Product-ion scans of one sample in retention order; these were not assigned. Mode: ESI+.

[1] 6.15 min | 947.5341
70.0658/4%; 74.0604/3%; 75.0192/2%; 84.0812/10%; 112.0870/5%; 115.0863/4%; 119.9807/2%; 132.9465/2%; 134.0960/11%; 223.1431/3%; 230.1866/4%; 238.8345/2%; 241.1287/10%; 241.1541/30%; 258.1546/9%; 258.1803/5%; 279.1695/3%; 370.2124/7%; 399.2213/7%; 415.2548/26%; 425.2395/8%; 443.2512/100%; 458.9008/3%; 556.2929/7%; 625.3087/2%; 639.9630/2%; 645.3812/3%; 669.3747/7%; 705.8854/3%; 744.4417/5%; 747.5550/7%; 756.1606/3%; 762.4480/22%; 830.4599/11%; 929.5192/9%; 947.5219/50%

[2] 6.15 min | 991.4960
84.0811/16%; 240.1695/10%; 241.1530/9%; 425.2747/16%; 443.2833/7%; 453.2719/58%; 471.2798/30%; 482.2386/6%; 631.3434/14%; 650.7660/7%; 695.3414/7%; 696.3980/16%; 714.3900/8%; 747.5571/11%; 760.4023/13%; 792.4130/7%; 874.4603/9%; 909.4929/47%; 927.4926/16%; 973.4995/100%; 991.5059/51%

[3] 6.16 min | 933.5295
134.0963/20%; 143.1176/100%; 167.0005/7%; 244.1650/52%; 279.1678/7%; 296.3050/5%; 316.8730/6%; 321.8389/7%; 370.2115/38%; 392.9227/6%; 400.2443/7%; 411.2228/39%; 429.2350/9%; 506.2680/6%; 933.5173/19%

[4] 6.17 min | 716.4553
86.0967/100%; 187.1438/23%; 197.1291/8%; 213.1221/7%; 215.1388/42%; 245.1859/8%; 258.1440/84%; 310.2118/14%; 326.2078/6%; 341.1812/43%; 343.2334/22%; 346.2316/10%; 359.1918/17%; 362.8490/5%; 371.2268/17%; 409.2453/7%; 426.2705/8%; 444.2820/12%; 454.2643/94%; 472.2732/34%; 522.3208/6%; 567.3492/33%; 585.3591/7%; 614.3429/6%

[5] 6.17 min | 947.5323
70.0658/4%; 84.0811/13%; 91.0553/2%; 112.0868/4%; 134.0962/13%; 185.1290/4%; 197.1292/2%; 214.1287/3%; 223.1436/6%; 230.1872/3%; 241.1288/19%; 241.1541/34%; 258.1566/11%; 258.1797/4%; 279.1684/5%; 287.1223/3%; 292.0156/3%; 370.2116/17%; 371.2293/4%; 399.2214/8%; 415.2554/20%; 425.2371/8%; 443.2513/100%; 556.2937/7%; 641.3767/3%; 645.3772/6%; 651.3743/4%; 654.8693/3%; 669.3844/6%; 744.4364/7%; 747.5278/4%; 758.7214/3%; 762.4509/22%; 830.4547/14%; 929.5150/10%; 947.5211/65%

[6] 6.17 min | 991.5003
70.0658/6%; 84.0811/19%; 112.0867/7%; 214.1056/8%; 240.1453/8%; 240.1694/14%; 241.1279/11%; 241.1534/9%; 258.1557/10%; 297.1432/7%; 386.9131/7%; 425.2802/11%; 446.0771/7%; 453.2703/53%; 471.2738/25%; 538.0300/7%; 696.3986/11%; 747.4030/13%; 747.5250/9%; 760.4041/11%; 778.4416/9%; 856.4293/9%; 909.4891/55%; 927.4825/20%; 973.4948/100%; 991.5107/79%

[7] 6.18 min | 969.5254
82.9109/7%; 308.3557/6%; 335.8984/10%; 335.9316/13%; 653.8175/7%; 670.4352/7%; 746.2756/9%; 784.4497/25%; 951.4694/7%; 969.5223/100%

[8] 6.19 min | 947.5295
70.0657/5%; 84.0812/14%; 86.0973/3%; 112.0870/4%; 115.0868/3%; 134.0963/11%; 216.1343/4%; 230.1859/5%; 241.1286/18%; 241.1540/34%; 258.1549/12%; 258.1792/5%; 370.2103/17%; 371.2286/3%; 399.2223/9%; 415.2560/16%; 425.2370/8%; 443.2523/100%; 556.2964/10%; 627.3785/4%; 645.3971/4%; 669.3762/10%; 706.3641/3%; 742.1605/3%; 744.4446/8%; 747.4932/5%; 762.4507/30%; 812.4451/4%; 830.4565/19%; 929.5194/11%; 947.5212/85%

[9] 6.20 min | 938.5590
70.0657/14%; 72.0814/5%; 86.0968/13%; 147.0763/13%; 169.1330/29%; 197.1283/55%; 213.1591/9%; 255.1707/10%; 258.1074/12%; 268.2013/17%; 276.1191/7%; 278.9822/6%; 282.2168/6%; 296.1961/100%; 310.2128/6%; 334.1438/7%; 352.2223/31%; 381.2851/16%; 389.2041/6%; 409.2795/40%; 451.2917/45%; 454.7438/5%; 488.2697/9%; 538.3230/17%; 550.3578/49%; 663.4421/9%; 684.3898/20%; 797.4766/8%

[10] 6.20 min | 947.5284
70.0657/5%; 84.0811/8%; 112.0869/8%; 134.0963/13%; 241.1289/18%; 241.1539/28%; 258.1562/14%; 285.9095/3%; 370.2108/13%; 371.2298/4%; 399.2214/10%; 415.2573/23%; 425.2384/5%; 443.2522/100%; 528.3077/4%; 556.2926/9%; 627.3741/4%; 651.3669/3%; 669.3796/7%; 681.6786/3%; 726.2541/3%; 744.4446/6%; 762.4499/36%; 830.4573/15%; 929.5172/12%; 947.5209/85%

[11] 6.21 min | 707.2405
76.0420/2%; 214.0378/2%; 243.7871/2%; 301.0638/3%; 321.1590/2%; 343.1111/47%; 353.1301/6%; 354.1377/3%; 354.2844/2%; 355.1352/2%; 361.1220/5%; 369.2236/3%; 387.1191/13%; 430.1509/2%; 457.1606/3%; 525.2111/4%; 528.1948/2%; 541.6119/2%; 557.1884/7%; 568.5549/2%; 589.1595/6%; 665.1896/3%; 689.2314/2%; 707.2398/100%

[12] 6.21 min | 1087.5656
86.0967/6%; 113.8518/3%; 119.0265/3%; 159.0912/51%; 183.1486/23%; 187.0856/3%; 201.1225/6%; 211.1437/34%; 213.0867/4%; 215.1393/7%; 219.1337/5%; 231.0988/4%; 243.1331/7%; 298.1755/14%; 299.1028/9%; 312.1916/6%; 316.1277/26%; 382.1398/7%; 399.1644/7%; 400.1500/11%; 411.2035/13%; 411.2600/11%; 417.1739/30%; 429.2110/15%; 429.2686/100%; 530.3198/19%; 540.2492/6%; 546.2246/5%; 558.2529/21%; 623.2704/5%; 631.3117/5%; 641.2831/19%; 659.3005/34%; 845.4379/8%; 938.4703/4%; 956.4711/10%

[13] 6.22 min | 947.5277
70.0656/6%; 84.0810/11%; 115.0865/4%; 134.0961/13%; 143.0679/4%; 218.0959/5%; 223.1436/7%; 232.9660/5%; 241.1292/13%; 241.1539/26%; 258.1545/12%; 258.1807/5%; 370.2120/13%; 371.2287/6%; 399.2220/5%; 411.8618/5%; 415.2548/19%; 425.2333/6%; 443.2519/100%; 556.2958/9%; 669.3740/10%; 762.4525/30%; 812.4382/5%; 830.4526/18%; 929.5114/10%; 947.5231/76%

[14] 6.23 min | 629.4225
86.0968/100%; 120.0456/2%; 143.1166/13%; 163.9413/3%; 168.2181/3%; 171.1123/18%; 187.1438/42%; 197.1274/18%; 214.1702/3%; 215.1384/64%; 237.1206/3%; 239.1727/14%; 245.1851/10%; 254.1499/9%; 256.2014/3%; 272.1582/7%; 284.1962/31%; 310.2118/6%; 322.2104/5%; 335.8864/4%; 335.9204/5%; 339.2377/9%; 340.2243/3%; 346.2330/13%; 352.2585/3%; 357.2491/6%; 367.2331/100%; 385.2436/48%; 407.2248/3%; 435.2967/4%; 452.3225/11%; 453.3069/4%; 470.3329/10%; 480.3171/46%; 498.3265/9%; 549.4940/3%

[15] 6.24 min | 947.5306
70.0656/10%; 84.0811/15%; 134.0963/21%; 199.9233/6%; 223.1434/11%; 241.1303/12%; 241.1539/40%; 292.2880/7%; 297.0504/7%; 370.2128/20%; 415.2526/22%; 425.2413/11%; 443.2509/100%; 450.9876/6%; 669.3724/17%; 747.4770/10%; 762.4512/26%; 830.4596/12%; 929.5156/9%; 947.5264/73%

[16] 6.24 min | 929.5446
135.1166/8%; 234.7975/5%; 304.9609/6%; 323.1943/8%; 335.8391/10%; 335.8721/9%; 549.3592/6%; 619.5762/6%; 630.3966/42%; 670.4404/7%; 745.4207/12%; 746.2578/7%; 865.2515/6%; 929.5407/100%

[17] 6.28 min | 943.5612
86.0970/7%; 135.0807/8%; 161.0917/10%; 174.1348/6%; 247.8983/8%; 300.1363/6%; 323.1964/10%; 335.9320/10%; 440.4403/5%; 469.2899/7%; 470.2697/6%; 513.2124/5%; 630.3954/40%; 670.4197/5%; 741.4266/6%; 746.1571/7%; 759.4326/13%; 943.5607/100%

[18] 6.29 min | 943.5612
82.9158/5%; 83.8812/4%; 86.8624/3%; 107.0863/5%; 130.8502/4%; 135.0802/7%; 135.1167/6%; 140.9045/4%; 161.0916/6%; 163.1110/5%; 180.1618/4%; 286.1520/4%; 323.1942/5%; 335.2546/5%; 335.9016/7%; 335.9352/7%; 470.2742/7%; 487.2942/6%; 503.2208/5%; 630.3970/33%; 699.6937/5%; 746.2418/7%; 759.4420/13%; 901.4974/5%; 943.5596/100%

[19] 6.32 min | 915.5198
82.9120/6%; 134.0964/19%; 143.1176/95%; 226.1545/100%; 335.9482/10%; 335.9814/10%; 370.2117/21%; 393.2118/16%; 411.2235/13%; 496.7198/6%; 670.5240/7%; 746.2682/7%; 777.3146/6%

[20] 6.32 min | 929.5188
70.0655/8%; 72.0813/5%; 84.0812/23%; 91.0041/6%; 112.0865/8%; 134.0962/12%; 182.1237/6%; 223.1187/7%; 240.1439/17%; 240.1697/26%; 335.8438/8%; 335.8797/14%; 335.9166/12%; 397.2455/8%; 425.2349/100%; 538.2804/8%; 635.5261/9%; 670.4407/10%; 812.4347/10%; 911.5052/10%; 929.5059/42%

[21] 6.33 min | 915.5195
92.8904/4%; 98.0968/7%; 134.0962/14%; 143.1176/100%; 209.1285/5%; 226.1544/88%; 370.2118/20%; 393.2114/14%; 411.2238/12%; 613.3387/5%; 801.2929/5%

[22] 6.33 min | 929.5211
84.0766/4%; 84.0811/18%; 97.0185/4%; 125.8538/4%; 131.1347/4%; 134.0955/10%; 180.9382/4%; 203.2457/4%; 207.7890/4%; 240.1474/6%; 240.1684/20%; 269.1133/7%; 284.2841/4%; 286.3310/4%; 345.3961/5%; 370.2135/7%; 397.2436/15%; 425.2434/100%; 633.3615/5%; 657.8308/5%; 812.4393/11%; 911.5170/6%

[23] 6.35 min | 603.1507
428.1184/3%; 512.1291/3%; 521.1415/3%; 537.1342/3%; 539.1516/100%; 543.3630/10%; 585.1378/3%; 603.1500/70%

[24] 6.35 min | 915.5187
65.0572/5%; 84.0811/5%; 86.0969/6%; 98.0964/6%; 134.0964/11%; 140.9288/5%; 143.1176/100%; 193.2163/6%; 226.1545/97%; 283.2953/5%; 336.3997/5%; 364.3161/6%; 370.2112/24%; 393.2135/11%; 411.2221/9%; 674.0728/7%; 747.4687/8%; 754.3567/6%; 881.2369/6%; 898.0750/6%

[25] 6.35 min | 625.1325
335.9352/2%; 490.1509/2%; 491.1038/2%; 515.1464/11%; 561.1335/100%; 562.1440/2%; 625.1316/49%

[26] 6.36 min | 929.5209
84.0811/24%; 112.0870/8%; 115.0867/3%; 134.0964/6%; 186.0753/3%; 198.1234/6%; 223.1183/7%; 240.1452/10%; 240.1699/23%; 269.1132/12%; 370.2110/7%; 397.2451/23%; 425.2428/100%; 577.3398/3%; 651.3646/6%; 661.0647/3%; 681.1843/3%; 744.4431/5%; 746.0711/4%; 812.4465/7%; 911.5041/5%; 929.5144/36%

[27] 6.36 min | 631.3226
86.0967/19%; 130.0650/21%; 159.0914/100%; 187.0854/3%; 197.1280/22%; 224.1025/3%; 253.0967/20%; 254.1494/2%; 270.1228/22%; 349.1847/3%; 353.1605/6%; 383.2075/4%; 466.2422/4%

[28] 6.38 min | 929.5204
70.0657/4%; 84.0812/25%; 94.1321/3%; 112.0871/4%; 134.0960/5%; 186.0754/4%; 198.1220/4%; 223.1192/5%; 240.1452/9%; 240.1697/23%; 269.1140/8%; 344.0251/4%; 370.2120/10%; 397.2452/19%; 407.2257/5%; 425.2431/100%; 633.3644/4%; 644.3311/4%; 651.3541/7%; 736.9576/4%; 744.4426/5%; 812.4427/8%; 911.5042/8%; 929.5099/36%

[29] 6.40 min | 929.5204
70.0968/3%; 84.0811/21%; 112.0872/5%; 114.0781/4%; 115.0863/6%; 124.1590/4%; 128.0822/4%; 134.0961/10%; 184.0284/4%; 223.1184/5%; 240.1458/9%; 240.1700/24%; 255.9174/4%; 269.1111/5%; 370.2137/5%; 381.2521/5%; 397.2433/21%; 425.2419/100%; 488.3017/5%; 538.2942/6%; 651.3693/7%; 744.4400/7%; 812.4441/7%; 911.5099/7%; 929.5112/40%

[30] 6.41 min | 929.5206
70.0655/6%; 84.0812/27%; 112.0869/5%; 134.0966/11%; 240.1455/8%; 240.1677/26%; 335.9024/8%; 335.9355/7%; 370.2111/8%; 397.2427/13%; 425.2418/100%; 557.9424/6%; 594.8448/5%; 651.3682/7%; 746.0273/9%

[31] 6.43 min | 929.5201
77.0100/5%; 84.0811/24%; 134.0959/11%; 240.1476/15%; 240.1705/34%; 269.1124/8%; 335.9066/10%; 335.9397/11%; 335.9752/9%; 370.2109/11%; 397.2432/23%; 407.2278/9%; 425.1259/7%; 425.2417/100%; 472.8055/7%; 536.2932/6%; 746.1589/9%; 812.4499/13%; 904.0984/7%; 929.5116/55%

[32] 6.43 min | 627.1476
263.0560/1%; 349.0747/2%; 353.0518/4%; 393.0471/6%; 397.0418/7%; 418.0784/1%; 436.0894/31%; 480.0794/19%; 544.1102/13%; 561.1312/1%; 563.1336/4%; 627.1469/100%

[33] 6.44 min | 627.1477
263.0564/1%; 289.0721/1%; 349.0752/1%; 353.0525/4%; 393.0467/7%; 397.0422/6%; 418.0789/1%; 436.0894/26%; 480.0793/17%; 544.1108/11%; 561.1354/2%; 563.1317/6%; 627.1467/100%

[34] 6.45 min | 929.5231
84.0812/22%; 118.9249/6%; 134.0963/15%; 161.1010/5%; 198.1225/5%; 240.1699/28%; 251.9037/6%; 269.1126/10%; 370.2141/8%; 397.2430/25%; 425.2403/100%; 431.0873/8%; 462.7431/7%; 588.0402/6%; 651.3662/7%; 702.4433/6%; 729.3318/7%; 812.4470/9%

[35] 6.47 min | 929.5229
82.0147/5%; 84.0811/23%; 131.9916/6%; 134.0962/8%; 189.9008/7%; 240.1697/26%; 269.1136/7%; 370.2093/10%; 397.2444/15%; 425.2400/100%; 651.3661/8%; 812.4460/11%; 929.5138/44%

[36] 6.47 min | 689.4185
84.0811/7%; 88.8916/3%; 266.2121/6%; 312.2160/31%; 326.2318/20%; 370.2216/5%; 449.1321/4%; 453.9241/4%; 483.2697/7%; 495.3047/22%; 495.4965/4%; 541.3101/9%; 555.3258/53%; 611.3883/18%; 671.4099/100%; 689.4260/6%

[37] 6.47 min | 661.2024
52.0409/4%; 59.0610/100%; 89.0598/6%; 133.0850/5%; 167.1426/7%; 204.8990/4%; 247.0604/4%; 248.9344/4%; 322.9636/4%; 345.1903/4%; 539.1521/18%; 548.3428/9%; 553.8780/5%; 603.1484/15%

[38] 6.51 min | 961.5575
83.0983/5%; 84.0812/21%; 98.0966/9%; 134.0961/20%; 143.1176/44%; 209.0004/7%; 209.1270/10%; 241.1525/32%; 244.1648/24%; 279.9603/7%; 308.3496/7%; 370.2118/16%; 387.9665/8%; 399.2561/8%; 427.2521/11%; 439.2560/16%; 443.2827/15%; 453.2711/9%; 457.2621/14%; 471.2814/100%; 747.5104/19%; 748.4373/9%; 776.6735/7%; 943.5357/13%; 961.5455/65%

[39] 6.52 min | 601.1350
84.0447/6%; 198.0327/3%; 257.0737/2%; 269.0733/5%; 426.1047/6%; 490.1026/3%; 493.1107/2%; 507.1248/2%; 509.0955/11%; 510.1138/7%; 519.1265/5%; 537.1359/100%; 538.1411/3%; 583.1238/3%; 601.1337/45%

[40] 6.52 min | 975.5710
84.0809/14%; 134.0962/12%; 241.1316/5%; 241.1535/25%; 335.8680/5%; 335.9028/7%; 335.9358/7%; 370.2118/14%; 425.2770/6%; 427.2549/10%; 443.2852/22%; 453.2701/10%; 471.2811/100%; 573.6077/5%; 584.3292/8%; 670.4955/6%; 697.4087/11%; 746.1064/8%; 762.4589/9%; 858.4880/17%; 957.5411/9%

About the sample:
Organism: Microcystis aeruginosa
Mass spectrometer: Orbitrap Fusion
Study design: Cobalamin chemotyping of cyanobacterial cultures: Microcystis aeruginosa strains PCC7806 and PCC9806 are analysed for cobalamin (vitamin B12) and related corrinoids. Spirulina and a vitamin B12 standard are included for comparison.
Run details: strain: PCC7806; material: cyanobacterial culture
Title: Microcystis cobalamin chemotyping
Repository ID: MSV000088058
